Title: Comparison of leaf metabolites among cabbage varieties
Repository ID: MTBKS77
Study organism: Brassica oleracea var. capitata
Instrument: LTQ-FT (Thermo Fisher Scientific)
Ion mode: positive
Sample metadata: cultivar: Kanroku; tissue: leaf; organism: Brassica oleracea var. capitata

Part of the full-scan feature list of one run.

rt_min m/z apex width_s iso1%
41.08 327.271 1.4e4 80 -
41.08 378.018 1.2e4 98 -
41.08 376.021 5.3e3 14 -
41.11 1134.747 1.6e4 18 -
41.11 721.444 1.4e4 52 -
41.11 728.366 1.4e4 41 -
41.11 1119.768 8.8e3 18 -
41.11 780.505 6.9e3 25 -
41.14 778.523 4.4e4 43 51
41.14 308.000 2.3e4 11 -
41.14 1119.650 1.6e4 69 -
41.14 709.446 8.0e3 14 -
41.14 610.212 7.2e3 7 -
41.17 315.093 1.5e4 21 -
41.17 641.270 1.4e4 16 -
41.17 235.185 9.4e3 38 -
41.17 223.488 8.0e3 13 -
41.20 1101.766 1.1e4 59 47
41.20 223.486 8.7e3 23 -
41.23 712.491 8.2e3 34 -
41.26 253.086 1.5e4 11 -
41.26 454.279 1.2e4 9 -
41.29 382.029 2.9e4 25 -
41.29 778.574 1.2e4 41 -
41.32 266.232 3.7e4 11 -
41.32 778.558 2.1e4 117 -
41.32 376.021 1.6e4 13 -
41.32 609.237 1.5e4 20 -
41.32 480.157 1.4e4 67 -
41.32 378.018 1.0e4 14 -
41.32 378.049 6.5e3 16 -
41.35 1142.660 8.9e3 11 -
41.35 812.421 7.4e3 7 -
41.38 683.464 1.1e4 18 -
41.41 1139.573 1.2e4 75 -
41.41 565.349 1.0e4 11 -
41.41 723.460 8.5e3 9 -
41.41 266.227 7.2e3 27 -
41.41 705.449 6.7e3 16 -
41.44 469.353 4.8e4 38 -
41.44 266.232 3.1e4 20 -
41.44 743.486 8.6e3 21 -
41.44 727.328 8.1e3 39 -
41.44 610.212 6.7e3 38 -
41.47 551.351 3.5e4 18 -
41.47 339.345 1.6e4 30 -
41.47 223.488 1.2e4 30 -
41.47 1102.623 1.1e4 87 -
41.47 540.621 9.2e3 14 -
41.47 1125.611 7.9e3 20 -
41.47 381.026 5.9e3 41 -
41.50 559.340 8.0e3 22 -
41.50 708.433 6.3e3 16 -
41.53 308.000 2.4e4 18 -
41.53 249.206 1.6e4 25 -
41.53 338.346 5.4e3 21 -
41.56 358.368 2.3e4 7 -
41.56 1124.723 1.7e4 50 -
41.59 818.413 2.1e4 88 -
41.59 810.938 1.4e4 56 -
41.59 574.491 9.5e3 9 -
41.61 712.492 1.1e4 16 -
41.61 810.455 1.1e4 36 -
41.61 697.480 1.0e4 46 -
41.61 726.391 7.4e3 25 -
41.64 266.232 3.3e4 29 -
41.64 493.117 1.4e4 63 -
41.64 1104.707 1.4e4 36 -
41.67 382.029 3.5e4 21 -
41.67 628.194 1.5e4 75 -
41.71 308.000 2.4e4 13 -
41.71 745.500 1.1e4 30 -
41.71 223.491 9.7e3 9 -
41.74 629.381 1.2e4 5 -
41.74 1124.753 1.1e4 66 -
41.74 611.262 6.5e3 12 -
41.76 309.997 2.1e4 43 -
41.76 383.367 2.0e4 34 -
41.76 315.093 1.6e4 25 -
41.76 341.250 1.3e4 45 -
41.76 469.339 6.9e3 16 -
41.76 376.287 4.6e3 18 -
41.79 835.520 1.3e4 54 -
41.79 496.323 1.3e4 18 -
41.82 376.022 1.4e4 7 -
41.82 377.046 1.1e4 16 -
41.82 381.041 6.9e3 27 -
41.82 1120.657 6.0e3 34 -
41.85 1123.717 2.1e4 57 -
41.85 555.175 1.1e4 18 -
41.88 1118.763 1.3e4 119 63
41.88 1146.755 8.9e3 25 -
41.88 1125.619 6.4e3 21 -
41.91 725.494 1.8e4 16 -
41.91 1134.746 9.8e3 23 -
41.94 308.000 2.5e4 16 -
41.94 327.271 1.9e4 27 -
41.94 726.377 1.2e4 9 -
41.94 379.043 1.0e4 11 -
41.94 780.507 6.3e3 18 -
41.97 693.449 3.1e4 276 39
41.97 253.086 1.9e4 14 -
41.97 378.018 1.1e4 72 -
41.97 727.510 9.1e3 49 -
42.00 695.465 3.3e4 314 -
42.00 723.459 8.6e3 30 -
42.03 315.093 1.4e4 16 -
42.06 612.288 1.4e4 9 -
42.06 833.472 1.3e4 195 -
42.06 753.551 1.2e4 29 -
42.06 707.481 8.0e3 63 -
42.09 565.350 1.2e4 38 -
42.09 378.019 7.4e3 7 -
42.12 380.037 2.4e4 31 -
42.12 224.185 1.2e4 42 -
42.12 223.490 1.1e4 29 -
42.15 382.029 3.0e4 51 -
42.15 309.997 2.2e4 38 -
42.15 249.206 1.4e4 18 -
42.18 338.342 4.1e4 22 -
42.18 629.379 1.2e4 9 -
42.18 545.943 1.2e4 20 -
42.21 724.491 4.6e4 376 -
42.21 852.562 8.7e3 18 -
42.21 381.027 8.1e3 33 -
42.24 253.086 2.1e4 20 -
42.24 834.503 9.1e3 24 -
42.28 266.232 3.0e4 15 -
42.28 584.417 1.7e4 20 -
42.28 235.164 7.2e3 33 -
42.28 378.049 6.3e3 36 -
42.28 381.041 5.1e3 15 -
42.31 708.468 4.9e4 430 -
42.34 583.414 2.3e4 22 -
42.34 609.237 1.1e4 12 -
42.34 198.185 6.2e3 11 -
42.37 480.308 3.2e4 13 -
42.37 235.036 2.2e4 11 -
42.37 377.047 9.1e3 25 -
42.37 710.472 8.0e3 14 -
42.43 851.548 1.8e4 31 -
42.43 834.476 9.0e3 22 -
42.43 1102.769 8.4e3 25 -
42.49 1124.753 1.0e4 18 -
42.52 1101.618 1.7e4 174 -
42.52 556.173 1.3e4 11 -
42.52 389.111 1.1e4 20 -
42.55 726.346 1.3e4 15 -
42.58 710.484 2.2e4 216 -
42.58 235.186 8.8e3 35 -
42.58 1142.666 7.9e3 11 -
42.58 1123.534 5.4e3 24 -
42.61 266.232 3.0e4 24 -
42.61 380.038 1.9e4 13 -
42.61 253.086 1.7e4 17 -
42.61 669.449 1.2e4 19 -
42.61 235.165 6.2e3 11 -
42.64 541.615 1.1e4 8 -
42.64 597.487 1.1e4 30 -
42.64 834.410 8.6e3 11 -
42.64 1118.792 8.0e3 44 -
42.64 469.338 7.0e3 26 -
42.67 609.236 9.7e3 24 -
42.67 810.957 8.3e3 22 -
42.70 338.341 3.3e4 7 -
42.70 382.029 3.0e4 68 -
42.70 309.997 1.9e4 15 -
42.73 308.000 2.9e4 52 -
42.73 701.475 8.7e3 28 -
42.73 1119.768 8.2e3 26 -
42.76 469.353 4.8e4 75 -
42.76 834.522 3.8e4 399 39
42.76 779.526 1.7e4 28 -
42.76 717.470 1.5e4 55 -
42.76 1101.766 9.2e3 21 -
42.80 266.232 2.7e4 13 -
42.80 253.086 1.8e4 36 -
42.80 721.443 9.9e3 13 -
42.83 338.341 2.3e4 9 -
42.83 376.021 1.1e4 34 -
42.83 683.464 1.1e4 39 -
42.83 612.208 1.0e4 19 -
42.83 565.349 8.7e3 23 -
42.83 810.454 7.7e3 26 -
42.86 480.157 2.1e4 19 -
42.86 699.460 1.3e4 23 -
42.86 540.602 1.0e4 21 -
42.86 1139.567 9.1e3 53 -
42.86 381.026 7.0e3 17 -
42.86 378.098 6.6e3 17 -
42.89 522.355 3.1e4 15 -
42.89 389.111 1.0e4 32 -
42.92 309.997 2.4e4 25 -
42.92 391.284 8.2e3 21 -
42.92 780.507 6.2e3 19 -
42.96 493.117 1.9e4 44 -
43.02 1495.800 1.9e4 116 -
43.02 539.637 1.6e4 32 -
43.02 932.609 1.6e4 30 -
43.05 551.853 2.5e4 88 -
